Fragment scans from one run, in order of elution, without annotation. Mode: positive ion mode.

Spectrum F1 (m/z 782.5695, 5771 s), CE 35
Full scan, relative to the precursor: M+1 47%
<262.0807, 100>, <390.4291, 20>, <478.5002, 40>, <500.4959, 21>, <502.4827, 25>, <504.6569, 29>, <518.3865, 23>, <522.6586, 27>, <526.5450, 10>, <569.9923, 23>, <599.6116, 16>, <609.6020, 26>, <646.9333, 8>, <665.5509, 30>, <696.6572, 61>, <723.7459, 13>, <746.2615, 38>, <764.5259, 52>, <778.1059, 8>

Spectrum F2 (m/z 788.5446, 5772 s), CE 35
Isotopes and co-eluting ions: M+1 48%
<603.5278, 100>, <604.6125, 100>

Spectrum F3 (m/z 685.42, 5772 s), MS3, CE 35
<264.1848, 13>, <502.5721, 43>, <626.4552, 100>

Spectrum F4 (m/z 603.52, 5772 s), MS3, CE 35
<181.3409, 5>, <189.3530, 8>, <191.0546, 12>, <199.1075, 8>, <221.2049, 4>, <245.3759, 29>, <247.1325, 6>, <248.4975, 3>, <251.2929, 6>, <263.2205, 37>, <265.3562, 100>, <267.2050, 18>, <315.2202, 4>, <319.3300, 77>, <321.3365, 13>, <339.4690, 4>, <341.4286, 5>, <389.1173, 5>, <403.6626, 6>, <423.0182, 7>, <511.8306, 14>, <529.5965, 19>

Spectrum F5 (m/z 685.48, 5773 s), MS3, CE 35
<264.1368, 5>, <293.4331, 2>, <501.6722, 8>, <502.4962, 37>, <503.1144, 6>, <513.5056, 11>, <543.7237, 5>, <626.3985, 100>

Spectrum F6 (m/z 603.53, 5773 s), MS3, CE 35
<263.5338, 39>, <265.3196, 100>, <267.1152, 36>, <317.1800, 14>, <319.3701, 61>, <341.2383, 71>, <403.5757, 15>, <529.7724, 52>

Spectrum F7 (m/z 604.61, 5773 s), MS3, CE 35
<188.9887, 71>, <191.3517, 39>, <194.0202, 84>, <201.1339, 29>, <245.1685, 27>, <249.9979, 71>, <250.6593, 75>, <265.2277, 94>, <266.4238, 100>, <268.4272, 45>, <285.3790, 29>, <291.5055, 21>, <320.6309, 64>, <321.3097, 41>, <325.4953, 95>, <339.2812, 88>, <506.6096, 19>, <512.5201, 34>, <530.9045, 89>, <587.0591, 39>

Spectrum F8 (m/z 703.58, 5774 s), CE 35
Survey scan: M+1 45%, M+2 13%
<315.2049, 2>, <364.3452, 3>, <390.2814, 3>, <391.1533, 2>, <425.4052, 2>, <488.7180, 3>, <551.1844, 4>, <562.8005, 7>, <567.4269, 3>, <577.8546, 6>, <603.5914, 3>, <615.7680, 3>, <626.3959, 4>, <684.5496, 4>, <685.4907, 100>

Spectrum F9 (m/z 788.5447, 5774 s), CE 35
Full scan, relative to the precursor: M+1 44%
<602.9752, 6>, <603.6056, 100>

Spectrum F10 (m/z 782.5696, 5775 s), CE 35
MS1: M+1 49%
<244.2273, 10>, <261.9911, 100>, <399.3533, 5>, <436.5224, 6>, <443.8952, 10>, <447.3251, 8>, <478.3188, 6>, <495.9171, 9>, <500.5960, 10>, <502.5076, 6>, <509.7947, 9>, <559.2314, 6>, <589.1390, 8>, <607.4575, 8>, <664.7007, 11>, <675.6929, 5>, <701.1515, 6>, <723.7481, 5>, <729.6801, 7>, <746.0386, 5>, <763.9250, 31>, <764.7407, 9>

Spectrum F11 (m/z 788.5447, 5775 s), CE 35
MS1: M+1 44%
<603.5505, 100>, <604.5703, 57>, <690.6595, 2>, <691.6757, 2>

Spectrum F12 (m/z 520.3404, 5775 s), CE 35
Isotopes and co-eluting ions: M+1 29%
<184.0630, 18>, <502.4487, 100>

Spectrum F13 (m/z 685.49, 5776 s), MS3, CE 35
<257.9020, 6>, <264.3733, 6>, <314.5436, 2>, <369.6443, 8>, <391.3076, 5>, <432.7345, 6>, <502.4659, 16>, <534.3923, 5>, <546.8023, 2>, <626.3263, 100>, <626.9397, 3>

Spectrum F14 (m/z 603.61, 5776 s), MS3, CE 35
<175.2202, 3>, <191.2249, 11>, <192.9819, 3>, <199.0650, 8>, <209.2898, 3>, <243.3621, 5>, <249.2193, 3>, <263.2576, 31>, <265.3215, 100>, <267.0079, 11>, <283.0417, 5>, <291.4021, 5>, <319.3093, 9>, <320.6071, 4>, <321.4362, 9>, <339.5284, 13>, <341.3267, 4>, <344.2176, 5>, <417.7253, 4>, <445.7147, 3>, <529.4330, 13>, <585.1456, 4>

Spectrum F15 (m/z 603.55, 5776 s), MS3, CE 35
<203.7681, 55>, <213.6075, 17>, <235.3927, 20>, <247.3527, 15>, <249.2942, 30>, <265.4020, 32>, <319.6090, 61>, <321.3445, 21>, <339.4367, 13>, <341.4228, 100>, <353.6371, 15>, <417.1815, 12>, <547.3480, 10>, <601.2426, 16>

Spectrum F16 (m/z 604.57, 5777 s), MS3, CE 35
<175.1635, 48>, <188.8927, 27>, <200.1920, 42>, <213.1780, 45>, <235.1793, 29>, <241.4546, 22>, <250.4837, 27>, <263.4334, 64>, <265.2955, 78>, <268.3143, 100>, <292.9684, 33>, <318.2691, 32>, <320.0607, 24>, <336.4059, 47>, <428.0483, 21>, <530.9172, 85>

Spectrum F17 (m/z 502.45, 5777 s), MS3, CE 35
<162.8729, 2>, <181.0861, 3>, <195.1581, 2>, <220.6992, 3>, <264.2577, 4>, <307.0747, 4>, <308.4046, 2>, <443.2598, 100>

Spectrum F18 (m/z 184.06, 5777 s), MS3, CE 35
<59.8989, 15>, <86.0218, 100>, <124.8930, 76>, <166.1837, 6>

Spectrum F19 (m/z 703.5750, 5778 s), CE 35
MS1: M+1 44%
<339.3582, 2>, <387.0154, 2>, <389.2187, 4>, <390.9554, 14>, <512.1887, 3>, <577.5280, 9>, <602.5779, 5>, <626.4730, 9>, <675.4174, 4>, <684.3849, 2>, <685.4773, 100>

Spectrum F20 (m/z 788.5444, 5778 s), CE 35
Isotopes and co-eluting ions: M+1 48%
<603.4974, 36>, <604.6081, 100>

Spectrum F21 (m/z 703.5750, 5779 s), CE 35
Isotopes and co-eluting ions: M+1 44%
<261.2710, 9>, <397.2507, 4>, <398.0694, 5>, <409.2882, 7>, <411.2781, 5>, <436.1677, 3>, <449.6858, 3>, <539.6089, 4>, <543.5182, 7>, <544.4553, 4>, <563.8850, 3>, <564.5049, 60>, <582.9496, 6>, <617.2621, 9>, <628.4290, 3>, <659.9603, 6>, <661.4697, 5>, <662.1248, 3>, <669.8165, 3>, <685.7613, 5>, <686.8978, 46>, <687.6207, 100>

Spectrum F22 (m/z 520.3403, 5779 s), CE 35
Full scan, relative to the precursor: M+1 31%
<183.9958, 19>, <502.3973, 100>

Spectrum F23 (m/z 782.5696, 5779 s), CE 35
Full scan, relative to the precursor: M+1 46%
<244.1901, 28>, <249.2956, 19>, <262.0175, 18>, <375.2593, 9>, <391.9170, 10>, <481.5459, 21>, <496.4943, 49>, <497.3980, 27>, <522.3994, 16>, <526.5189, 100>, <541.3933, 12>, <542.5849, 29>, <582.2225, 10>, <606.4222, 13>, <620.5057, 20>, <629.7255, 32>, <651.9407, 8>, <725.6347, 15>, <747.6876, 13>, <765.3697, 92>

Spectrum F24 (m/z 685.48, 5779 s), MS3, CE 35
<264.4403, 13>, <278.5150, 15>, <502.6717, 42>, <503.3563, 6>, <626.3875, 100>, <628.0696, 4>

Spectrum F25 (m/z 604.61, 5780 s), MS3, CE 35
<264.2328, 100>, <265.1937, 78>, <266.2164, 25>, <270.1971, 46>, <342.6962, 20>, <369.7631, 57>

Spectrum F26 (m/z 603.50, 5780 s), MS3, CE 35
<265.3574, 63>, <521.8055, 100>

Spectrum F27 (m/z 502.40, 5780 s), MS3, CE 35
<163.0834, 5>, <280.2834, 5>, <443.2599, 100>

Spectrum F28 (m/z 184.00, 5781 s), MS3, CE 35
<86.0078, 100>, <124.9134, 52>, <166.0995, 7>

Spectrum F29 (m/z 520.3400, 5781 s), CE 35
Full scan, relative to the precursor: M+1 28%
<184.0517, 18>, <502.5241, 100>

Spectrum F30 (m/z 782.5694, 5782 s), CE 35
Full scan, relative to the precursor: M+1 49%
<231.1239, 10>, <256.2440, 12>, <262.1637, 48>, <455.5182, 13>, <486.7864, 100>, <489.3408, 9>, <496.3943, 23>, <497.2747, 21>, <505.3152, 9>, <520.1613, 8>, <523.4470, 13>, <526.1714, 46>, <527.5260, 9>, <549.3463, 8>, <625.4126, 22>, <635.5828, 11>, <645.7392, 22>, <685.7164, 17>, <725.1470, 54>, <737.6704, 17>, <751.5502, 19>, <765.6990, 57>

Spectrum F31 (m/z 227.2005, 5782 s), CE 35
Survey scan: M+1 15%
<129.0736, 3>, <142.9805, 5>, <157.0516, 5>, <171.0092, 5>, <191.1576, 25>, <209.1292, 100>

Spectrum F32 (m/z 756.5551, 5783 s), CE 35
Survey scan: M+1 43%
<237.0356, 36>, <265.0625, 17>, <421.3711, 16>, <441.4591, 46>, <470.5646, 34>, <474.1557, 64>, <496.6566, 87>, <500.6744, 27>, <517.2142, 47>, <547.4805, 69>, <613.1736, 21>, <614.6058, 46>, <615.3082, 100>, <616.0834, 26>, <642.3702, 58>, <647.6419, 16>, <725.7212, 22>, <737.3203, 41>, <738.2781, 49>, <738.9473, 46>, <739.6356, 93>, <743.2573, 71>

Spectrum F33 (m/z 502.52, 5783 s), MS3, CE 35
<166.1133, 2>, <180.9094, 3>, <191.0497, 2>, <280.3403, 10>, <307.3266, 2>, <443.3219, 100>

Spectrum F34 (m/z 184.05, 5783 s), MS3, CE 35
<60.0097, 5>, <70.8953, 7>, <85.0814, 2>, <86.0338, 100>, <124.8868, 34>, <166.1835, 7>

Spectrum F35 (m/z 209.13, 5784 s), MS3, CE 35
<95.0386, 4>, <109.0544, 4>, <110.9182, 3>, <120.8763, 3>, <123.0197, 3>, <135.0475, 7>, <137.0085, 4>, <149.1239, 4>, <191.1394, 100>

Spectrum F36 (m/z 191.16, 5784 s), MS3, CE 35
<80.8776, 6>, <92.8742, 3>, <94.9579, 30>, <106.9609, 18>, <108.9986, 26>, <110.8476, 6>, <121.0428, 48>, <123.1171, 3>, <135.0576, 100>, <149.1092, 80>, <163.0568, 21>, <189.0245, 5>

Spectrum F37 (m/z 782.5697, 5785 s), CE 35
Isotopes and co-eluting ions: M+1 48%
<262.0880, 43>, <264.1623, 18>, <313.3362, 14>, <422.5191, 33>, <437.3351, 26>, <463.3182, 32>, <470.8665, 47>, <477.3039, 15>, <479.4011, 16>, <496.6038, 24>, <500.4450, 17>, <526.5552, 100>, <544.6199, 15>, <555.3854, 14>, <579.6808, 19>, <606.6547, 16>, <611.3893, 14>, <628.6234, 13>, <643.3197, 13>, <652.5801, 26>, <683.1049, 28>, <765.5057, 31>

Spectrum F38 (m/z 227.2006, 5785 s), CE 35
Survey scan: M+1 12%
<129.0499, 2>, <142.9833, 4>, <157.0685, 5>, <171.0593, 5>, <191.1267, 24>, <209.1743, 100>

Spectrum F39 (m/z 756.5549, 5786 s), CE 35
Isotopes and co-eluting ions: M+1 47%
<328.8839, 10>, <376.3199, 9>, <457.0204, 9>, <476.7560, 21>, <500.3914, 14>, <565.0693, 15>, <587.9343, 41>, <613.6865, 8>, <615.5519, 100>, <634.0461, 29>, <738.8280, 25>

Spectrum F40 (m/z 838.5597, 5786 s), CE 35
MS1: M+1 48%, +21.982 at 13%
<526.4074, 3>, <653.5978, 100>, <820.0352, 2>

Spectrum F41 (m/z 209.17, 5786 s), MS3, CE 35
<84.9658, 3>, <94.9420, 2>, <109.0166, 5>, <111.0709, 2>, <120.9852, 7>, <123.0494, 2>, <134.9367, 10>, <139.0771, 3>, <149.0482, 2>, <191.2186, 100>

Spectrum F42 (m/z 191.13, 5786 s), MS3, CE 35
<80.7807, 3>, <93.0317, 4>, <95.0909, 18>, <97.0479, 2>, <106.9836, 11>, <109.0051, 31>, <120.9462, 43>, <135.0755, 67>, <149.1113, 100>, <162.9861, 31>

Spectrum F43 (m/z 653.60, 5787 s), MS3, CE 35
<187.1023, 62>, <189.0016, 57>, <191.1284, 22>, <198.1512, 28>, <225.1634, 29>, <233.1754, 82>, <287.7855, 59>, <314.4122, 57>, <341.5580, 100>, <369.7021, 67>, <391.3469, 82>

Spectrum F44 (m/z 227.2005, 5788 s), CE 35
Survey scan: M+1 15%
<128.9684, 3>, <143.0443, 5>, <157.0123, 5>, <171.0376, 5>, <191.1007, 25>, <209.1016, 100>

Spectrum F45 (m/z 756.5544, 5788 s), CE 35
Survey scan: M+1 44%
<405.3565, 45>, <462.6552, 44>, <473.7628, 34>, <494.7151, 20>, <498.5665, 31>, <500.8633, 99>, <502.6517, 24>, <527.6229, 100>, <546.3693, 43>, <573.8051, 34>, <594.4328, 16>, <601.3756, 37>, <614.4628, 75>, <615.3896, 41>, <616.0067, 27>, <640.8077, 19>, <657.0255, 37>, <689.7092, 26>, <696.9858, 61>, <699.6257, 19>, <721.7963, 19>, <738.5125, 47>

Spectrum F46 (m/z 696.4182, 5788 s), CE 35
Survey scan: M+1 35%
<243.9547, 3>, <313.2281, 3>, <405.2979, 2>, <608.5132, 4>, <643.4581, 21>, <661.3012, 100>, <664.3681, 79>, <665.3578, 30>

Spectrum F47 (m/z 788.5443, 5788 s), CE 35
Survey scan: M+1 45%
<354.2925, 5>, <407.0389, 3>, <442.0309, 3>, <527.5702, 4>, <562.5204, 2>, <566.6420, 4>, <603.5333, 10>, <604.7796, 42>, <605.5834, 100>, <655.4635, 4>, <691.8223, 2>, <772.0968, 10>, <772.8146, 3>

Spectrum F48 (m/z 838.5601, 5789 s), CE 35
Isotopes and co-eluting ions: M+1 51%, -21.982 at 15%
<554.1847, 3>, <606.7315, 2>, <653.5711, 100>, <720.7719, 3>, <721.3720, 4>, <740.3038, 2>, <805.6490, 2>

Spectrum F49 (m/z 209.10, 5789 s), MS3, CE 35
<84.9091, 3>, <92.8866, 3>, <94.9632, 5>, <109.0854, 4>, <120.9969, 5>, <135.0961, 9>, <136.9776, 3>, <149.0247, 5>, <153.0079, 3>, <163.0564, 2>, <191.0879, 100>

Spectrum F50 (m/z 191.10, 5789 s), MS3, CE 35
<81.0536, 4>, <83.0594, 6>, <92.8796, 7>, <95.0515, 37>, <106.9202, 15>, <109.0253, 26>, <111.0204, 2>, <120.9798, 42>, <135.0899, 100>, <149.0869, 44>, <163.2069, 23>

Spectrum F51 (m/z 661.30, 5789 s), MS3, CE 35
<313.3890, 9>, <331.2085, 16>, <387.0201, 9>, <405.1228, 12>, <469.3484, 3>, <543.2917, 22>, <561.4534, 4>, <587.4649, 9>, <643.4028, 100>

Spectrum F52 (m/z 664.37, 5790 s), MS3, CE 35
<496.3347, 4>, <552.0682, 60>, <552.8517, 3>, <607.4238, 22>, <608.4081, 100>

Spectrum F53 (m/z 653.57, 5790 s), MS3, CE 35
<199.0616, 53>, <372.0640, 100>, <391.8205, 33>, <481.6876, 9>, <561.5460, 48>

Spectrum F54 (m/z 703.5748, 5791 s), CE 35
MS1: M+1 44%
<463.4175, 2>, <563.5493, 5>, <626.4857, 6>, <627.4915, 3>, <661.5683, 3>, <685.5599, 100>, <686.4961, 37>

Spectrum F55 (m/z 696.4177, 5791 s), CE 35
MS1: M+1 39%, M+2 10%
<643.4162, 21>, <661.3353, 100>, <664.3452, 45>, <665.5026, 25>, <679.2063, 3>

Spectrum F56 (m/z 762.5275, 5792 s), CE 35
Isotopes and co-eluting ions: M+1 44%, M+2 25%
<368.4355, 2>, <432.1832, 4>, <520.9983, 3>, <577.5232, 100>, <699.3376, 2>, <726.6205, 2>, <742.4671, 3>, <744.4606, 5>, <745.1603, 8>

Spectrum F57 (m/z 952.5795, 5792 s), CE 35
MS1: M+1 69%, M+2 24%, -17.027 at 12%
<329.2886, 12>, <375.0852, 3>, <441.0094, 3>, <477.2790, 10>, <520.9133, 7>, <567.0026, 3>, <655.4052, 3>, <699.3726, 3>, <727.3755, 3>, <741.1719, 3>, <743.2527, 3>, <787.4025, 3>, <831.2422, 46>, <935.2261, 100>

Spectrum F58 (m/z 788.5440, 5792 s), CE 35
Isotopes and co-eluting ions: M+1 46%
<523.4310, 2>, <592.7477, 3>, <594.3162, 3>, <603.5003, 17>, <604.4744, 28>, <605.4984, 100>, <609.1653, 3>, <628.1813, 2>, <654.5794, 4>, <655.6976, 2>, <669.3761, 2>, <715.3366, 2>, <718.7703, 2>, <754.0880, 3>, <756.1890, 3>, <772.5860, 7>

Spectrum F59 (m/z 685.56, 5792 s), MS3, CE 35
<502.6482, 4>, <626.3086, 100>

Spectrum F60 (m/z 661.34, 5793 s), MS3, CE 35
<183.1512, 18>, <231.0870, 7>, <313.7855, 12>, <331.0524, 21>, <469.3490, 15>, <627.0515, 11>, <643.3927, 100>, <644.0138, 13>

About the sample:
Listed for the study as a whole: food metagenome, blank sample
Mass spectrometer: LTQ-FT (Thermo Fisher Scientific)
Run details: organism: food metagenome; food: Bread
Project: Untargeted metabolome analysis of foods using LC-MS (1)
